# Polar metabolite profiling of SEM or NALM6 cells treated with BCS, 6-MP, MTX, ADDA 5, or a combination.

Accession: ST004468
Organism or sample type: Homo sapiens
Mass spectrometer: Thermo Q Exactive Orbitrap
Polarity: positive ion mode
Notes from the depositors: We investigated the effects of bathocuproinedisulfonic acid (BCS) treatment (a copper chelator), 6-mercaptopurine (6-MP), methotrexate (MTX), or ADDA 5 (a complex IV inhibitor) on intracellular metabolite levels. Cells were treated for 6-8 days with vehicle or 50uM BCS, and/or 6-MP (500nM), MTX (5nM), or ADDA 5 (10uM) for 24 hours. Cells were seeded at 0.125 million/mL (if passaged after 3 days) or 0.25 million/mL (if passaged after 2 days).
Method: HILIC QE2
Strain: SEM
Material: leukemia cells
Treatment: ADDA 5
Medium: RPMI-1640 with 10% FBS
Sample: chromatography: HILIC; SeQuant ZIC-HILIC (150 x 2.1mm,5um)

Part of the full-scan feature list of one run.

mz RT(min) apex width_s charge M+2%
286.054 7.76 5.2e5 18 - -
196.060 7.76 4.9e5 69 - -
495.135 7.76 1.7e5 13 - -
377.165 7.76 1.6e5 53 - -
270.059 7.76 1.5e5 37 - -
217.071 7.76 1.4e5 13 - -
160.133 7.76 1.4e5 7 - -
261.060 7.78 4.7e5 32 - -
171.040 7.78 4.5e5 67 - -
329.047 7.78 4.1e5 16 - -
244.190 7.78 3.5e5 97 - -
257.026 7.78 2.8e5 13 - -
426.124 7.78 2.6e5 23 - -
194.085 7.78 2.6e5 80 - -
390.102 7.78 2.4e5 53 - -
304.102 7.78 2.2e5 51 - -
110.024 7.78 2.2e5 29 - -
301.053 7.78 1.8e5 35 - -
789.617 7.78 1.6e5 60 - -
344.097 7.78 1.5e5 29 - -
223.100 7.78 1.4e5 28 - -
135.076 7.78 1.4e5 18 - -
146.118 7.81 1.6e6 15 - -
277.199 7.81 1.9e5 116 - -
203.055 7.81 1.3e5 25 - -
371.093 7.81 1.3e5 13 - -
260.076 7.83 1.6e6 23 1 -
289.055 7.83 1.1e6 21 1 -
236.014 7.83 2.9e5 31 - -
231.061 7.83 2.5e5 26 - -
761.585 7.83 1.6e5 51 - -
297.100 7.83 1.6e5 10 - -
332.060 7.83 1.5e5 12 - -
162.040 7.86 8.5e5 38 - -
242.066 7.86 8.5e5 21 - -
89.035 7.86 8.2e5 19 - -
290.086 7.86 7.3e5 32 - -
400.097 7.86 5.9e5 15 - -
415.155 7.86 2.4e5 15 - -
334.053 7.86 2.2e5 15 - -
384.103 7.86 1.8e5 51 - -
365.091 7.86 1.7e5 32 - -
327.103 7.88 6.0e5 31 - -
319.113 7.88 5.2e5 23 - -
246.001 7.88 4.2e5 28 - -
255.097 7.88 1.9e5 51 - -
401.068 7.88 1.4e5 18 - -
144.066 7.91 1.1e6 31 - -
188.055 7.91 4.0e5 26 - -
381.090 7.91 1.8e5 13 - -
172.024 7.91 1.3e5 15 - -
359.108 7.93 1.3e6 22 1 -
228.196 7.93 6.1e5 110 - -
415.080 7.93 5.0e5 28 - -
277.089 7.93 5.0e5 13 - -
379.086 7.93 3.1e5 15 - -
393.113 7.93 3.0e5 22 - -
209.049 7.93 2.4e5 56 - -
318.129 7.93 1.8e5 13 - -
371.108 7.93 1.7e5 60 - -
285.107 7.93 1.7e5 25 - -
227.183 7.93 1.5e5 51 - -
406.097 7.93 1.4e5 18 - -
173.056 7.95 1.5e6 69 1 -
317.097 7.95 4.5e5 64 - -
663.069 7.95 2.6e5 12 - -
204.050 7.95 1.5e5 22 - -
360.092 7.95 1.3e5 23 - -
352.320 7.95 1.3e5 18 - -
236.076 7.98 1.4e6 19 - -
317.047 7.98 1.7e5 32 - -
374.070 7.98 1.5e5 13 - -
311.108 7.98 1.4e5 29 - -
365.118 7.98 1.4e5 28 - -
168.077 8.00 1.3e6 16 - -
262.092 8.00 9.0e5 75 - -
173.092 8.00 7.8e5 34 - -
198.089 8.00 4.3e5 12 - -
212.055 8.00 3.9e5 39 - -
330.081 8.00 2.5e5 63 - -
296.072 8.00 1.9e5 28 - -
339.081 8.00 1.7e5 18 - -
343.074 8.00 1.6e5 29 - -
164.067 8.00 1.5e5 45 - -
253.082 8.00 1.4e5 16 - -
292.113 8.03 6.4e5 6 - -
385.127 8.03 4.8e5 15 - -
205.082 8.03 3.9e5 18 - -
200.055 8.03 3.1e5 73 - -
146.081 8.03 3.1e5 20 - -
760.583 8.03 3.0e5 75 - -
128.071 8.03 1.6e5 37 - -
468.070 8.03 1.6e5 12 - -
130.159 8.03 1.5e5 34 - -
455.088 8.03 1.4e5 29 - -
346.087 8.05 4.2e5 15 - -
367.016 8.05 2.5e5 7 - -
244.129 8.05 2.0e5 16 - -
334.076 8.05 1.6e5 26 - -
207.061 8.05 1.3e5 25 - -
234.097 8.08 1.1e6 42 - -
403.097 8.08 1.0e6 41 1 -
348.092 8.08 8.4e5 20 - -
399.102 8.08 3.6e5 50 - -
370.074 8.08 3.2e5 21 - -
168.065 8.08 2.9e5 79 - -
444.124 8.08 2.5e5 25 - -
223.071 8.08 2.2e5 12 - -
220.101 8.08 2.0e5 23 - -
460.203 8.08 2.0e5 119 - -
332.097 8.08 1.4e5 32 - -
407.129 8.08 1.4e5 18 - -
172.060 8.10 1.6e6 25 - -
286.103 8.10 9.3e5 39 - -
810.131 8.10 5.2e5 13 - -
247.129 8.10 5.0e5 10 - -
376.134 8.10 4.5e5 41 - -
242.113 8.10 3.2e5 16 - -
215.055 8.10 2.8e5 53 - -
224.076 8.10 2.2e5 6 - -
285.094 8.10 2.0e5 102 - -
421.108 8.10 1.9e5 28 - -
357.092 8.10 1.7e5 50 - -
113.071 8.10 1.5e5 10 - -
178.159 8.10 1.4e5 31 - -
417.113 8.13 1.1e6 19 1 -
384.091 8.13 5.0e5 16 - -
203.054 8.13 3.7e5 16 - -
74.024 8.13 2.4e5 20 - -
278.026 8.13 2.2e5 16 - -
167.052 8.13 2.2e5 12 - -
422.031 8.13 1.9e5 13 - -
198.185 8.13 1.3e5 47 - -
172.067 8.15 1.7e6 13 - -
416.129 8.15 2.3e5 39 - -
190.050 8.15 1.4e5 53 - -
306.129 8.17 3.7e5 19 - -
305.134 8.17 1.7e5 10 - -
753.098 8.17 1.3e5 13 - -
214.071 8.20 1.6e6 26 1 -
230.066 8.20 1.1e6 22 - -
181.058 8.20 4.2e5 6 - -
426.096 8.20 3.7e5 32 1 -
237.108 8.20 3.0e5 25 - -
154.043 8.20 2.9e5 15 - -
313.066 8.20 2.5e5 10 - -
375.082 8.20 2.3e5 9 - -
264.107 8.20 2.3e5 57 - -
442.108 8.20 2.2e5 26 - -
395.101 8.20 2.1e5 10 - -
204.086 8.22 1.6e6 20 1 -
149.035 8.22 1.2e6 13 - -
271.092 8.22 1.0e6 23 1 -
109.040 8.22 8.3e5 15 - -
295.113 8.22 7.2e5 28 - -
111.055 8.22 3.2e5 44 - -
140.071 8.22 2.6e5 12 - -
138.032 8.22 2.5e5 10 - -
221.065 8.22 2.0e5 9 - -
359.127 8.22 1.4e5 13 - -
216.050 8.25 7.4e5 13 - -
204.063 8.25 7.2e5 15 - -
186.076 8.25 6.7e5 29 - -
377.118 8.25 6.4e5 67 - -
243.047 8.25 5.3e5 16 - -
186.053 8.25 4.1e5 13 - -
344.090 8.25 3.5e5 9 - -
168.042 8.25 2.6e5 12 - -
158.081 8.25 1.5e5 9 - -
169.061 8.27 8.1e5 15 - -
151.050 8.27 6.0e5 12 - -
227.102 8.27 4.0e5 32 - -
246.097 8.27 2.2e5 44 - -
137.040 8.27 2.0e5 6 - -
543.157 8.27 2.0e5 37 - -
380.167 8.27 1.8e5 69 - -
95.060 8.27 1.7e5 22 - -
269.039 8.30 1.3e6 12 - -
269.076 8.30 6.7e5 20 - -
262.103 8.30 4.2e5 22 - -
373.123 8.30 4.1e5 20 - -
272.087 8.30 3.3e5 50 - -
192.040 8.30 2.8e5 16 - -
98.984 8.30 2.8e5 10 - -
88.039 8.30 2.6e5 17 - -
318.092 8.30 2.4e5 9 - -
81.045 8.30 2.3e5 12 - -
208.072 8.30 1.5e5 9 - -
230.085 8.30 1.4e5 6 - -
256.263 8.30 1.4e5 10 - -
160.060 8.32 1.2e6 13 - -
180.087 8.32 7.3e5 12 - -
438.100 8.32 5.9e5 12 - -
173.021 8.32 4.5e5 12 - -
280.102 8.32 4.3e5 53 - -
112.039 8.32 3.5e5 61 - -
332.108 8.32 2.8e5 37 - -
334.113 8.32 2.8e5 47 - -
347.088 8.32 2.6e5 10 - -
129.066 8.32 2.1e5 12 - -
194.118 8.32 1.9e5 107 - -
306.014 8.32 1.9e5 7 - -
170.096 8.32 1.9e5 83 - -
163.050 8.32 1.7e5 9 - -
326.088 8.32 1.7e5 13 - -
384.103 8.32 1.6e5 12 - -
199.071 8.34 1.1e6 12 - -
305.001 8.34 7.6e5 12 - -
304.113 8.34 6.8e5 42 - -
181.061 8.34 6.2e5 12 - -
300.994 8.34 4.7e5 13 - -
407.020 8.34 2.8e5 25 - -
361.087 8.34 2.8e5 19 - -
229.957 8.34 1.8e5 7 - -
388.134 8.34 1.5e5 12 - -
143.045 8.37 1.2e6 12 - -
190.071 8.37 1.1e6 23 - -
305.097 8.37 1.1e6 48 1 -
315.080 8.37 9.6e5 23 - -
666.131 8.37 7.6e5 12 1 -
303.049 8.37 5.0e5 10 - -
301.102 8.37 4.8e5 19 - -
331.043 8.37 3.9e5 12 - -
298.093 8.37 3.8e5 9 - -
177.050 8.37 3.6e5 9 - -
320.097 8.37 3.5e5 35 - -
125.035 8.37 3.0e5 12 - -
472.109 8.37 2.8e5 7 - -
375.102 8.37 2.8e5 76 - -
374.118 8.37 2.4e5 48 - -
231.050 8.37 2.1e5 10 - -
249.060 8.37 2.0e5 12 - -
452.103 8.37 2.0e5 15 - -
193.047 8.37 1.8e5 13 - -
214.082 8.37 1.7e5 15 - -
344.993 8.37 1.4e5 10 - -
368.108 8.37 1.3e5 10 - -
104.071 8.39 9.9e5 69 - -
319.124 8.39 7.4e5 13 - -
259.092 8.39 6.5e5 20 - -
279.118 8.39 4.2e5 28 - -
513.146 8.39 3.8e5 54 - -
241.082 8.39 3.8e5 25 - -
350.107 8.39 2.5e5 35 - -
232.093 8.39 2.4e5 47 - -
72.044 8.39 2.2e5 101 - -
680.478 8.39 1.8e5 12 - -
407.129 8.39 1.8e5 15 - -
359.071 8.42 1.4e6 15 1 -
463.119 8.42 7.7e5 16 - -
223.092 8.42 6.4e5 23 - -
290.098 8.42 3.1e5 22 - -
282.118 8.42 2.1e5 10 - -
663.452 8.42 1.9e5 60 - -
330.129 8.42 1.9e5 16 - -
410.082 8.44 8.6e5 15 - -
445.108 8.44 3.0e5 19 - -
381.053 8.44 2.9e5 10 - -
408.133 8.44 2.8e5 18 - -
275.134 8.44 2.6e5 12 - -
356.108 8.44 2.5e5 39 - -
572.117 8.44 1.9e5 50 - -
312.082 8.44 1.7e5 9 - -
322.105 8.44 1.4e5 7 - -
140.034 8.47 8.2e5 19 - -
204.050 8.47 6.7e5 23 - -
332.060 8.47 4.3e5 19 - -
357.081 8.47 3.4e5 16 - -
195.061 8.47 2.3e5 31 - -
349.087 8.47 2.3e5 32 - -
245.113 8.47 2.3e5 28 - -
160.024 8.47 2.1e5 28 - -
360.092 8.47 1.7e5 12 - -
261.071 8.49 1.0e6 16 - -
216.087 8.49 6.7e5 32 - -
380.118 8.49 3.6e5 25 - -
147.040 8.49 3.4e5 9 - -
349.076 8.49 3.2e5 10 - -
345.103 8.49 3.2e5 7 - -
364.098 8.49 3.0e5 23 - -
178.035 8.49 1.8e5 20 - -
381.038 8.49 1.6e5 7 - -
171.113 8.51 1.2e6 76 - -
164.055 8.51 1.1e6 26 - -
142.050 8.51 9.9e5 20 - -
288.070 8.51 9.9e5 18 - -
344.058 8.51 5.7e5 18 - -
397.073 8.51 5.4e5 16 - -
243.061 8.51 4.1e5 18 - -
291.082 8.51 3.9e5 28 - -
234.061 8.51 3.9e5 26 - -
335.108 8.51 3.9e5 29 - -
186.040 8.51 3.4e5 19 - -
291.051 8.51 3.2e5 7 - -
270.060 8.51 3.2e5 15 - -
167.034 8.51 3.1e5 85 - -
234.077 8.51 3.0e5 69 - -
372.140 8.51 2.5e5 25 - -
401.214 8.51 2.4e5 26 - -
563.110 8.51 2.3e5 9 - -
246.108 8.51 2.2e5 15 - -
379.134 8.51 1.7e5 44 - -
337.076 8.51 1.5e5 20 - -
178.123 8.51 1.4e5 19 - -
166.071 8.54 1.6e6 26 - -
277.102 8.54 1.5e6 26 1 -
231.097 8.54 1.3e6 114 - -
246.061 8.54 8.1e5 18 - -
333.092 8.54 7.5e5 25 - -
228.061 8.54 6.1e5 10 - -
265.102 8.54 5.6e5 26 - -
337.030 8.54 5.6e5 15 - -
147.076 8.54 4.7e5 22 - -
302.098 8.54 4.5e5 19 - -
488.150 8.54 3.8e5 25 - -
182.045 8.54 3.0e5 37 - -
339.102 8.54 2.5e5 34 - -
138.019 8.54 2.5e5 18 - -
155.034 8.54 2.3e5 28 - -
343.075 8.54 1.9e5 15 - -
366.102 8.54 1.9e5 16 - -
208.081 8.56 1.4e6 23 - -
264.071 8.56 1.3e6 22 - -
150.076 8.56 1.3e6 23 - -
316.064 8.56 9.0e5 15 - -
318.081 8.56 8.7e5 13 - -
206.102 8.56 8.1e5 25 - -
183.076 8.56 6.4e5 22 - -
153.066 8.56 5.3e5 22 - -
218.066 8.56 4.9e5 31 - -
286.055 8.56 4.7e5 18 - -
464.083 8.56 4.4e5 7 - -
272.040 8.56 4.2e5 10 - -
292.066 8.56 3.9e5 28 - -
285.071 8.56 3.8e5 31 - -
433.091 8.56 3.7e5 31 - -
346.124 8.56 3.7e5 18 - -
469.039 8.56 3.5e5 6 - -
354.102 8.56 3.5e5 15 - -
378.102 8.56 3.1e5 50 - -
345.042 8.56 3.1e5 12 - -
352.086 8.56 2.9e5 16 - -
345.092 8.56 2.9e5 29 - -
346.057 8.56 2.8e5 9 - -
196.073 8.56 2.2e5 20 - -
244.042 8.56 1.9e5 9 - -
173.044 8.56 1.8e5 20 - -
273.058 8.56 1.7e5 9 - -
256.263 8.56 1.7e5 21 - -
402.113 8.56 1.7e5 29 - -
229.043 8.56 1.6e5 9 - -
316.103 8.56 1.6e5 19 - -
130.050 8.59 1.0e6 44 - -
239.066 8.59 6.7e5 28 - -
291.068 8.59 5.7e5 12 - -
143.056 8.59 5.5e5 9 - -
176.055 8.59 5.2e5 26 - -
129.018 8.59 4.7e5 13 - -
401.068 8.59 4.6e5 13 - -
314.084 8.59 4.1e5 15 - -
392.118 8.59 3.9e5 28 - -
118.050 8.59 3.7e5 15 - -
297.069 8.59 3.6e5 19 - -
274.054 8.59 3.1e5 21 - -
334.075 8.59 3.1e5 15 - -
300.070 8.59 2.9e5 19 - -
362.107 8.59 2.7e5 66 - -
320.060 8.59 2.5e5 15 - -
301.053 8.59 2.5e5 19 - -
365.118 8.59 2.4e5 28 - -
284.097 8.59 2.0e5 20 - -
347.041 8.59 1.8e5 7 - -
317.048 8.59 1.5e5 9 - -
128.034 8.61 7.1e5 53 - -
227.066 8.61 6.1e5 48 - -
315.068 8.61 3.6e5 34 - -
351.102 8.61 3.1e5 7 - -
260.087 8.61 2.8e5 15 - -
364.067 8.61 2.7e5 10 - -
407.081 8.61 2.4e5 21 - -
384.103 8.61 2.2e5 16 - -
271.042 8.61 2.0e5 25 - -
428.093 8.61 1.8e5 15 - -
143.034 8.61 1.7e5 19 - -
206.066 8.64 1.3e6 10 - -
146.045 8.64 9.3e5 28 - -
175.071 8.64 7.9e5 13 - -
347.058 8.64 6.9e5 13 - -
203.055 8.64 6.7e5 9 - -
285.046 8.64 5.4e5 12 - -
157.013 8.64 5.0e5 9 - -
340.077 8.64 4.3e5 10 - -
338.341 8.64 3.5e5 18 - -
375.091 8.64 3.4e5 19 - -
660.062 8.64 2.7e5 6 - -
139.003 8.64 2.6e5 13 - -
277.074 8.64 2.5e5 31 - -
100.039 8.64 2.3e5 25 - -
314.097 8.64 1.8e5 45 - -
717.059 8.66 1.7e6 9 - -
